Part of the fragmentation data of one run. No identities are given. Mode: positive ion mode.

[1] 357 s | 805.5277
DOMINANT (>20%) at m/z 805.528.
INTERMEDIATE (5-20%) at m/z 451.207 325.322.
MINOR (<5%) at m/z 803.551 803.487 802.585 801.569 801.470 691.426 439.265 433.194 326.319 133.084 117.089.

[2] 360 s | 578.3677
DOMINANT (>20%) at m/z 578.365.
INTERMEDIATE (5-20%) at m/z 576.388 575.886 575.354 221.143 177.112 133.085 89.061.
MINOR (<5%) at m/z 265.161 210.110 199.123 188.104 134.089 85.103.

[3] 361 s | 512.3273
DOMINANT (>20%) at m/z 512.324.
INTERMEDIATE (5-20%) at m/z 509.318 221.138 177.113 133.085 89.059.
MINOR (<5%) at m/z 510.355 509.812 501.337 199.125 166.088 155.102 144.076 85.099.

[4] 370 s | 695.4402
DOMINANT (>20%) at m/z 695.437 693.473.
INTERMEDIATE (5-20%) at m/z 692.955 684.951 133.087.
MINOR (<5%) at m/z 692.423 265.167 243.150 221.137 199.125 177.111 89.061 85.101.

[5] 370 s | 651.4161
DOMINANT (>20%) at m/z 651.412 649.447.
INTERMEDIATE (5-20%) at m/z 648.935 648.403 177.112 133.087 89.060.
MINOR (<5%) at m/z 640.407 618.415 265.164 221.139 199.125 155.100 87.042.

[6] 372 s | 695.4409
DOMINANT (>20%) at m/z 695.438 693.471.
INTERMEDIATE (5-20%) at m/z 692.958 177.112 133.085 89.060.
MINOR (<5%) at m/z 692.424 684.953 684.449 265.167 221.136 155.100 117.090 99.116.

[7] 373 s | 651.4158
DOMINANT (>20%) at m/z 651.411 649.445.
INTERMEDIATE (5-20%) at m/z 648.933 648.401 177.112 133.086 89.061.
MINOR (<5%) at m/z 640.925 640.424 243.152 221.138 199.131 87.046 85.102.

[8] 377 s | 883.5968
DOMINANT (>20%) at m/z 883.597.
MINOR (<5%) at m/z 881.569 880.643 879.645.

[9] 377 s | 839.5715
DOMINANT (>20%) at m/z 839.569.
INTERMEDIATE (5-20%) at m/z 837.551.
MINOR (<5%) at m/z 836.632 836.573 835.611 393.310 184.076.

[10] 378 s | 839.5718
DOMINANT (>20%) at m/z 839.569.
MINOR (<5%) at m/z 837.558 836.626 835.617 371.331 133.086.

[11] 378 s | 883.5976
DOMINANT (>20%) at m/z 883.596.
MINOR (<5%) at m/z 881.584 880.638 879.651 133.083.

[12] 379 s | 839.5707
DOMINANT (>20%) at m/z 839.571.
MINOR (<5%) at m/z 837.561 837.495 836.622 835.621.

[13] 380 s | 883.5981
DOMINANT (>20%) at m/z 883.597.
MINOR (<5%) at m/z 881.652 881.578 880.644 879.651.

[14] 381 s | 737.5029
DOMINANT (>20%) at m/z 737.502.
MINOR (<5%) at m/z 734.552.

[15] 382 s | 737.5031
DOMINANT (>20%) at m/z 737.503.
MINOR (<5%) at m/z 734.549.

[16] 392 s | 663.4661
DOMINANT (>20%) at m/z 663.465.

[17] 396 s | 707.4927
DOMINANT (>20%) at m/z 707.492.
MINOR (<5%) at m/z 704.540.

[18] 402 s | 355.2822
DOMINANT (>20%) at m/z 355.282 353.353.
INTERMEDIATE (5-20%) at m/z 309.328.

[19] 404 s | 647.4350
DOMINANT (>20%) at m/z 647.435.
MINOR (<5%) at m/z 645.512 645.444 460.336 400.918 396.283 370.320 369.310 270.311 256.233 195.102 167.103 131.078 121.102.

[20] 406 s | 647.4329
DOMINANT (>20%) at m/z 647.433.
MINOR (<5%) at m/z 645.414 644.499 643.904 419.234 395.293 283.266 270.310 247.213 235.138 197.135 184.070 175.096 89.063.

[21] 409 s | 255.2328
DOMINANT (>20%) at m/z 255.233.
INTERMEDIATE (5-20%) at m/z 220.170 175.147.
MINOR (<5%) at m/z 214.216 196.077 133.100 119.078 97.100 93.070.

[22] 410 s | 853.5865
DOMINANT (>20%) at m/z 853.587.
MINOR (<5%) at m/z 851.570 851.520 850.571 849.639 849.552 770.509 489.341 481.369 436.355 399.320 391.293 231.177 184.072.

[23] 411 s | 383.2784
DOMINANT (>20%) at m/z 383.278.
MINOR (<5%) at m/z 381.397 381.370 310.311 282.273 247.065 173.128 159.117 150.130 129.067 127.085 113.073 89.060 79.055.

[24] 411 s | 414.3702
DOMINANT (>20%) at m/z 414.372 371.365 310.312 131.082.
INTERMEDIATE (5-20%) at m/z 412.356 397.352 395.362 372.365 354.335 311.317 195.138 133.090 114.056 113.072.

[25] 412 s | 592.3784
DOMINANT (>20%) at m/z 592.379 590.427 589.429.
INTERMEDIATE (5-20%) at m/z 590.514 589.896 133.085.
MINOR (<5%) at m/z 581.401 411.366 282.278 281.299 89.062.

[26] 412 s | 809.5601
DOMINANT (>20%) at m/z 809.559.
MINOR (<5%) at m/z 807.558 807.514 806.604 806.542 805.605 805.502 445.289 436.358 395.376 392.303 355.281 184.081 149.096.

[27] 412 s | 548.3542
DOMINANT (>20%) at m/z 548.354 545.401.
INTERMEDIATE (5-20%) at m/z 546.401 546.381 545.874 177.111.
MINOR (<5%) at m/z 537.368 417.239 232.127 221.138 155.098 144.077 133.086 89.061.

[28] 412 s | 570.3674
DOMINANT (>20%) at m/z 570.367.
INTERMEDIATE (5-20%) at m/z 568.389 177.112 89.058.
MINOR (<5%) at m/z 567.891 567.855 567.349 559.873 559.376 243.148 221.137 210.116 188.101 133.086.

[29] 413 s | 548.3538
DOMINANT (>20%) at m/z 548.353 546.405 545.401.
MINOR (<5%) at m/z 545.866 537.862 537.358 285.277 254.142 210.115 188.104 177.112 166.089 133.086 89.058.

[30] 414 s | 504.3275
DOMINANT (>20%) at m/z 504.327.
INTERMEDIATE (5-20%) at m/z 502.374 501.376 177.112 133.085 89.060.
MINOR (<5%) at m/z 501.821 493.835 493.338 395.226 232.132 221.138 188.102 166.091.

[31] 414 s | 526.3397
DOMINANT (>20%) at m/z 526.340.
INTERMEDIATE (5-20%) at m/z 133.085 89.061.
MINOR (<5%) at m/z 524.438 524.370 523.839 523.334 515.848 515.349 417.234 371.368 188.103 177.111 155.099.

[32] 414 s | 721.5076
DOMINANT (>20%) at m/z 721.506.
MINOR (<5%) at m/z 719.494 719.433 718.463 717.952 465.330 464.237 392.303 391.290 355.281 313.280 261.132 184.074 133.086.

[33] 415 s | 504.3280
DOMINANT (>20%) at m/z 504.328.
INTERMEDIATE (5-20%) at m/z 502.377 501.375 133.087 89.059.
MINOR (<5%) at m/z 501.844 493.838 493.338 395.230 232.129 199.127 177.112 155.097 144.080.

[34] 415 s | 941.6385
DOMINANT (>20%) at m/z 941.638.
MINOR (<5%) at m/z 939.706 938.683 938.642 937.694.

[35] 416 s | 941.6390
DOMINANT (>20%) at m/z 941.639.
MINOR (<5%) at m/z 938.690 937.692 465.331 133.085 89.061.

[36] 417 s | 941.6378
DOMINANT (>20%) at m/z 941.640.
MINOR (<5%) at m/z 938.690 937.691 615.426.

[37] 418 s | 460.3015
DOMINANT (>20%) at m/z 460.302.
INTERMEDIATE (5-20%) at m/z 458.343 457.347 457.310 177.111 133.085 89.060.
MINOR (<5%) at m/z 457.791 254.142 221.138 210.116 166.088 124.079 80.055.

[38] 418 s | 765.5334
DOMINANT (>20%) at m/z 765.534.
MINOR (<5%) at m/z 761.579.

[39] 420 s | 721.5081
DOMINANT (>20%) at m/z 721.508.
MINOR (<5%) at m/z 719.438.

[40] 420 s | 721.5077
DOMINANT (>20%) at m/z 721.507.
MINOR (<5%) at m/z 718.559.

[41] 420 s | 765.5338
DOMINANT (>20%) at m/z 765.534.
MINOR (<5%) at m/z 761.578.

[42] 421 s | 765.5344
DOMINANT (>20%) at m/z 765.533.
MINOR (<5%) at m/z 761.584.

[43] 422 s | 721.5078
DOMINANT (>20%) at m/z 721.508.

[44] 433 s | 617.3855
DOMINANT (>20%) at m/z 617.382.
INTERMEDIATE (5-20%) at m/z 615.726 615.440 540.007 188.105 177.111 133.087 89.059.
MINOR (<5%) at m/z 614.409 393.971 254.137 232.125 166.089 124.081.

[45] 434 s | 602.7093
DOMINANT (>20%) at m/z 602.706.
INTERMEDIATE (5-20%) at m/z 601.047 599.410 177.112 133.085 89.061.
MINOR (<5%) at m/z 600.693 600.416 595.378 254.138 210.116 188.104 166.087 85.103.

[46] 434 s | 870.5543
DOMINANT (>20%) at m/z 870.552.
INTERMEDIATE (5-20%) at m/z 868.577 868.071 446.336 283.264.
MINOR (<5%) at m/z 867.555 866.568 859.566 447.338 424.350 177.111 134.090 133.084 89.061.

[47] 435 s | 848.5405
DOMINANT (>20%) at m/z 848.540.
INTERMEDIATE (5-20%) at m/z 846.564 846.063.
MINOR (<5%) at m/z 845.529 816.053 815.539 424.351 333.185 313.308 283.262 221.138 177.111 133.087 89.059.

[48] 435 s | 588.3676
DOMINANT (>20%) at m/z 588.366.
INTERMEDIATE (5-20%) at m/z 586.706 586.375 585.380 177.112 144.077 133.086 89.060.
MINOR (<5%) at m/z 586.030 585.435 580.700 221.141 188.107 166.090.

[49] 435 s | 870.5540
DOMINANT (>20%) at m/z 870.552.
INTERMEDIATE (5-20%) at m/z 868.579 868.071 867.601 446.336 283.260.
MINOR (<5%) at m/z 866.558 838.551 838.054 837.551 447.341 177.114 133.087 89.060.

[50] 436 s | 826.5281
DOMINANT (>20%) at m/z 826.527.
INTERMEDIATE (5-20%) at m/z 824.550 824.049 283.263.
MINOR (<5%) at m/z 823.571 815.540 357.335 284.269 265.162 221.139 177.112 133.085 117.092 89.059.

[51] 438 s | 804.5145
DOMINANT (>20%) at m/z 804.513.
INTERMEDIATE (5-20%) at m/z 802.538 802.037 283.263.
MINOR (<5%) at m/z 801.506 794.029 397.344 284.267 265.172 221.132 184.075 177.112 133.087 89.059.

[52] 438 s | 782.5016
DOMINANT (>20%) at m/z 782.500.
INTERMEDIATE (5-20%) at m/z 780.527 780.023.
MINOR (<5%) at m/z 779.546 779.496 749.990 419.324 391.293 283.263 265.166 221.138 177.112 133.085 89.060.

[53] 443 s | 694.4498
DOMINANT (>20%) at m/z 694.449.
INTERMEDIATE (5-20%) at m/z 692.475 691.970 691.497.
MINOR (<5%) at m/z 691.446 683.959 683.454 313.308 265.164 243.151 221.138 177.112 133.085 89.060.

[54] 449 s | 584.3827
DOMINANT (>20%) at m/z 584.383.
MINOR (<5%) at m/z 582.404 581.901 581.373 573.891 573.387 461.269 221.139 188.101 177.112 155.099 144.078 133.085 89.060.

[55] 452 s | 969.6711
DOMINANT (>20%) at m/z 969.671.
MINOR (<5%) at m/z 967.694 966.719 965.716.

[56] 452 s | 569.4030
DOMINANT (>20%) at m/z 569.403.
MINOR (<5%) at m/z 284.295.

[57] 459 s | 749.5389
DOMINANT (>20%) at m/z 749.539.
MINOR (<5%) at m/z 747.490.

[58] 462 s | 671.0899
DOMINANT (>20%) at m/z 671.087.
INTERMEDIATE (5-20%) at m/z 669.438 669.100 133.084.
MINOR (<5%) at m/z 668.736 668.454 663.430 323.843 254.144 227.132 210.116 166.084 117.089 89.060.

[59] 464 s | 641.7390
DOMINANT (>20%) at m/z 641.737.
INTERMEDIATE (5-20%) at m/z 640.085 639.748 177.112 89.060.
MINOR (<5%) at m/z 639.501 639.411 634.738 221.140 210.117 188.102 166.090 133.087 102.068.

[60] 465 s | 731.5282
DOMINANT (>20%) at m/z 731.529.
MINOR (<5%) at m/z 729.494 728.497 89.055.

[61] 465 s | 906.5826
DOMINANT (>20%) at m/z 906.582.
INTERMEDIATE (5-20%) at m/z 904.605 904.105.
MINOR (<5%) at m/z 903.599 873.577 341.345 266.189 265.162 243.159 177.114 166.089 133.083 111.118 89.060.

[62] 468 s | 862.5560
DOMINANT (>20%) at m/z 862.554.
INTERMEDIATE (5-20%) at m/z 860.578 860.079.
MINOR (<5%) at m/z 851.561 830.053 829.557 341.344 312.296 311.297 221.136 177.113 144.078 133.085 89.061.

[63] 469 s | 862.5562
DOMINANT (>20%) at m/z 862.556.
INTERMEDIATE (5-20%) at m/z 860.577 860.076.
MINOR (<5%) at m/z 859.613 830.550 830.048 829.541 312.297 311.295 243.152 221.138 177.113 133.086 89.060.

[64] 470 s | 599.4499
DOMINANT (>20%) at m/z 599.449.
INTERMEDIATE (5-20%) at m/z 597.710 597.375.
MINOR (<5%) at m/z 582.696 177.112 133.088.

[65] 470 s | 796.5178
DOMINANT (>20%) at m/z 796.516.
INTERMEDIATE (5-20%) at m/z 794.542 794.038 793.556 792.553.
MINOR (<5%) at m/z 786.028 341.341 265.164 243.151 221.139 199.126 177.112 133.085 89.060.

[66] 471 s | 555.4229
DOMINANT (>20%) at m/z 555.422 553.684 553.349.
MINOR (<5%) at m/z 396.356 188.105 177.111 166.089 133.085 130.097 124.081 89.060.

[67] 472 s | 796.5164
DOMINANT (>20%) at m/z 796.516 792.553.
INTERMEDIATE (5-20%) at m/z 794.544 794.038 793.557.
MINOR (<5%) at m/z 786.026 764.012 763.510 265.168 243.152 177.113 144.079 133.085 89.060.

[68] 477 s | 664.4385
DOMINANT (>20%) at m/z 664.437.
INTERMEDIATE (5-20%) at m/z 662.462 661.959 661.477 133.085.
MINOR (<5%) at m/z 660.472 653.947 653.447 243.152 221.139 199.126 177.112 155.099 89.060.

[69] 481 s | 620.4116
DOMINANT (>20%) at m/z 620.411.
INTERMEDIATE (5-20%) at m/z 618.437.
MINOR (<5%) at m/z 617.935 609.921 609.420 558.016 540.002 265.166 243.151 221.139 199.125 177.112 133.087 89.060.

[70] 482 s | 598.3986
DOMINANT (>20%) at m/z 598.398.
MINOR (<5%) at m/z 596.423 595.922 587.910 587.409 565.392 461.267 221.139 210.118 199.125 177.113 155.097 133.086 89.060.

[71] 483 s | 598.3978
DOMINANT (>20%) at m/z 598.398.
MINOR (<5%) at m/z 596.420 595.920 587.910 587.408 461.265 232.130 221.139 210.116 199.126 188.104 177.112 133.086 89.060.

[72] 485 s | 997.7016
DOMINANT (>20%) at m/z 997.701.
MINOR (<5%) at m/z 994.754 993.748.

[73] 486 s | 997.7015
DOMINANT (>20%) at m/z 997.701.
MINOR (<5%) at m/z 994.751 993.743 993.676.

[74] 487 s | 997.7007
DOMINANT (>20%) at m/z 997.702.
MINOR (<5%) at m/z 995.685 994.736 994.675 993.750 993.685.

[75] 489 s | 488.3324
DOMINANT (>20%) at m/z 488.332.
MINOR (<5%) at m/z 477.340 351.206 283.257 254.147 235.115 232.130 221.139 199.127 177.113 166.090 144.079 133.085 89.061.

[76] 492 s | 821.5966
DOMINANT (>20%) at m/z 821.596.
MINOR (<5%) at m/z 817.642.

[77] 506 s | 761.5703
DOMINANT (>20%) at m/z 761.573.
INTERMEDIATE (5-20%) at m/z 759.573 757.533.
MINOR (<5%) at m/z 759.481 758.574 758.505 551.842 543.716 465.219 443.275 242.225 233.174 137.109 117.091.

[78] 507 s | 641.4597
DOMINANT (>20%) at m/z 641.462.
INTERMEDIATE (5-20%) at m/z 639.494 639.453.
MINOR (<5%) at m/z 638.946 638.410 507.302 434.374 420.233 385.297 186.142 157.128 139.077 127.027 109.112.

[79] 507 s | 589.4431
DOMINANT (>20%) at m/z 589.442 587.421.
INTERMEDIATE (5-20%) at m/z 310.324 309.330 281.294 258.153.
MINOR (<5%) at m/z 586.375 582.923 558.005 396.358 325.197 282.298 205.124 174.132.

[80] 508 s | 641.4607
DOMINANT (>20%) at m/z 641.457.
INTERMEDIATE (5-20%) at m/z 639.487.
MINOR (<5%) at m/z 638.557 638.505 638.439 604.480 600.046 441.284 435.344 368.327 339.325 311.297 249.184 130.098.

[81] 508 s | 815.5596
DOMINANT (>20%) at m/z 815.562.
INTERMEDIATE (5-20%) at m/z 813.597 813.538 812.597 811.541 117.088.
MINOR (<5%) at m/z 813.093 812.026 797.587 378.270 321.249 310.218 305.154 233.175.

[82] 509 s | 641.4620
DOMINANT (>20%) at m/z 641.462.
INTERMEDIATE (5-20%) at m/z 639.517.
MINOR (<5%) at m/z 639.470 638.515 638.461 638.419 598.881 505.274 363.251 339.320 293.244 282.312 282.279 117.091.

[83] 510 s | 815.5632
DOMINANT (>20%) at m/z 815.562.
INTERMEDIATE (5-20%) at m/z 813.572.
MINOR (<5%) at m/z 813.071 812.579 812.384 811.568 561.361 545.362 481.339 417.255 262.192 233.178 175.137 101.094.

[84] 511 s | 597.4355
DOMINANT (>20%) at m/z 597.434.
INTERMEDIATE (5-20%) at m/z 595.530 282.279.
MINOR (<5%) at m/z 595.441 579.501 339.305 325.331 289.176 273.184 260.235 188.136 145.099 140.036 121.100.

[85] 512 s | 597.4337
DOMINANT (>20%) at m/z 597.436.
INTERMEDIATE (5-20%) at m/z 595.456 595.397 282.280.
MINOR (<5%) at m/z 595.565 595.511 594.401 577.512 367.237 318.176 317.167 285.273 283.246 280.267.

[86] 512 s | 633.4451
DOMINANT (>20%) at m/z 633.453.
INTERMEDIATE (5-20%) at m/z 631.460 630.453 371.265 368.329 211.096 149.132 130.096 117.089.
MINOR (<5%) at m/z 629.494 629.422 613.495 590.402 463.348.

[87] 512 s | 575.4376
DOMINANT (>20%) at m/z 575.430 573.412 572.462 319.195 318.174 317.172.
INTERMEDIATE (5-20%) at m/z 572.426 560.494 520.467 281.300 198.087 171.142 159.137 131.072.

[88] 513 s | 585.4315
DOMINANT (>20%) at m/z 585.431 583.442.
INTERMEDIATE (5-20%) at m/z 583.396 582.456 582.403 565.477 505.353 453.797 419.262 411.354 381.244 175.132 117.089 108.086.

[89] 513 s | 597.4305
DOMINANT (>20%) at m/z 597.434.
INTERMEDIATE (5-20%) at m/z 595.538 595.446 594.467 560.498 233.177 177.115 117.093.
MINOR (<5%) at m/z 576.577 563.397 318.180 317.165 282.274 89.060.

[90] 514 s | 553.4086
DOMINANT (>20%) at m/z 553.408 551.635 550.630.
INTERMEDIATE (5-20%) at m/z 551.718 551.429 550.501 506.463 268.234 251.210 157.098.
MINOR (<5%) at m/z 551.502 551.359 550.571 99.115.

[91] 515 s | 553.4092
DOMINANT (>20%) at m/z 553.407 550.632.
INTERMEDIATE (5-20%) at m/z 551.634 551.482 550.461 550.417 507.484 506.460 397.352 396.353 268.237 251.213 133.085 131.080.
